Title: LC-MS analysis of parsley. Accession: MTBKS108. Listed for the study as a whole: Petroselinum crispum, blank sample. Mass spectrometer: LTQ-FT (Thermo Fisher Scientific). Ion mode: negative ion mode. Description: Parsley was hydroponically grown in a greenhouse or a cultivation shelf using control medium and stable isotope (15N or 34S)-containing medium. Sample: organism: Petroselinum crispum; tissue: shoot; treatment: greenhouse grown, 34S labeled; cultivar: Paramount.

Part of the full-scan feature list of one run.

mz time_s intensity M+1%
871.506 5799 2.3e4 53
917.511 5803 2.3e4 49
650.404 5807 2.7e4 34
726.413 5807 1.2e4 -
823.483 5815 1.5e4 -
777.478 5815 1.1e4 -
845.483 5827 2.8e4 56
824.561 5827 1.1e4 -
781.439 5840 2.1e4 47
799.500 5840 1.1e4 51
767.533 5845 1.1e4 -
737.412 5849 1.4e4 -
326.225 5857 2.7e4 24
489.359 5857 1.5e4 32
1011.555 5861 1.5e4 48
845.484 5867 7.9e4 55
660.425 5877 3.3e4 35
1011.555 5899 1.2e4 61
845.484 5905 7.8e4 54
823.484 5905 3.5e4 -
777.479 5905 2.5e4 -
824.467 5905 1.4e4 -
739.431 5932 1.4e4 44
821.469 5968 4.8e4 46
801.516 5968 1.6e4 -
681.422 5973 1.3e5 41
693.386 5973 2.0e4 39
661.412 5977 1.6e4 46
717.399 5977 1.6e4 37
905.493 5977 1.1e4 43
727.428 5982 5.9e4 42
723.394 5986 1.7e4 43
739.428 6009 5.2e4 40
921.527 6009 3.2e4 -
547.271 6009 2.7e4 -
311.169 6009 1.0e4 -
811.442 6012 6.0e4 44
775.464 6012 3.7e4 44
599.413 6012 1.3e4 55
785.468 6015 3.4e4 36
683.466 6015 1.3e4 -
802.563 6015 1.1e4 -
730.954 6015 1.0e4 -
340.241 6019 5.0e4 28
709.481 6019 3.9e4 41
734.477 6019 3.8e4 38
701.466 6019 2.6e4 44
794.548 6019 1.4e4 -
997.574 6023 9.1e4 52
789.463 6023 6.5e4 -
649.141 6023 2.9e4 29
325.185 6023 1.8e4 -
815.476 6023 1.6e4 40
671.467 6023 1.3e4 38
715.426 6023 1.3e4 -
894.944 6023 1.1e4 -
987.540 6023 1.1e4 -
744.954 6028 1.9e4 -
791.469 6028 1.0e4 -
833.515 6028 1.0e4 -
893.512 6038 9.1e4 54
847.505 6038 4.9e4 49
743.417 6043 1.3e5 43
709.425 6043 3.9e4 -
771.449 6043 2.5e4 -
837.402 6043 2.3e4 -
799.501 6043 2.2e4 56
341.109 6043 1.9e4 -
191.056 6043 1.5e4 -
513.307 6043 1.2e4 27
677.406 6047 5.6e4 45
783.454 6047 1.5e4 63
1089.804 6047 1.2e4 65
790.466 6051 3.0e4 26
719.436 6057 2.1e4 -
895.519 6057 1.4e4 -
573.325 6057 1.4e4 -
443.243 6062 1.6e4 -
883.482 6062 1.5e4 -
271.228 6067 4.6e4 -
709.482 6067 3.9e4 42
745.500 6067 1.9e4 -
699.446 6067 1.5e4 -
995.557 6073 3.5e4 55
770.461 6073 2.7e4 39
680.958 6077 2.7e4 -
905.511 6077 2.1e4 54
927.583 6081 3.8e4 52
563.142 6081 1.9e4 -
1021.569 6085 2.0e4 62
1005.599 6085 1.9e4 59
467.232 6085 1.2e4 31
891.606 6089 4.6e4 48
821.470 6094 8.6e4 53
761.485 6099 9.2e4 48
797.461 6099 6.8e4 -
411.349 6103 1.0e4 -
519.337 6106 3.7e4 42
1088.795 6106 2.7e4 78
463.274 6106 2.4e4 -
